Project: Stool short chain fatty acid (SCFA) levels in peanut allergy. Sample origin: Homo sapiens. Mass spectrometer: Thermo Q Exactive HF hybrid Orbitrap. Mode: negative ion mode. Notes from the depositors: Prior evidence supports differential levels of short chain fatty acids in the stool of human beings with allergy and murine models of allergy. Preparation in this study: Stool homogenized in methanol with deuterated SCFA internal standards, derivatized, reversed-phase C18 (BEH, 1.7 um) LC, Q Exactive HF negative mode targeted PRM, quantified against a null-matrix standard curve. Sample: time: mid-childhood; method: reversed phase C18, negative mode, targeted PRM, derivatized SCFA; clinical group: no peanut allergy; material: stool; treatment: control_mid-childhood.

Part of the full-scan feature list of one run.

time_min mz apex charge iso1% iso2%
8.64 256.890 6.3e3 - - -
8.64 235.991 2.1e4 - - -
8.65 389.112 1.1e4 - - -
8.65 236.759 7.0e3 - - -
8.65 260.980 6.4e3 - - -
8.66 188.932 7.2e3 - - -
8.66 382.999 6.9e3 - - -
8.66 405.000 6.8e3 - - -
8.66 154.918 6.7e3 - - -
8.66 379.040 6.7e3 - - -
8.66 225.915 1.1e4 - - -
8.66 170.986 9.2e3 - - -
8.66 228.908 7.0e3 - - -
8.66 215.886 7.0e3 - - -
8.66 164.896 6.3e3 - - -
8.67 241.132 6.2e3 - - -
8.67 235.861 2.1e4 - - -
8.67 209.921 9.7e3 - - -
8.67 325.097 7.0e3 - - -
8.67 327.047 6.3e3 - - -
8.68 279.010 7.4e3 - - -
8.68 229.901 6.6e3 - - -
8.68 300.992 1.9e4 - - -
8.68 199.804 1.5e4 - - -
8.68 299.032 6.9e3 - - -
8.68 230.909 6.5e3 - - -
8.68 459.048 6.2e3 - - -
8.68 183.006 8.2e3 - - -
8.68 433.871 7.9e3 - - -
8.68 164.996 7.1e3 - - -
8.68 228.963 6.8e3 - - -
8.68 201.054 6.4e3 - - -
8.68 202.997 6.3e3 - - -
8.68 239.092 6.1e3 - - -
8.69 345.018 7.5e3 - - -
8.69 352.872 7.2e3 - - -
8.69 297.898 6.9e3 - - -
8.69 251.129 6.4e3 - - -
8.69 207.984 7.3e3 - - -
8.70 324.859 6.6e3 - - -
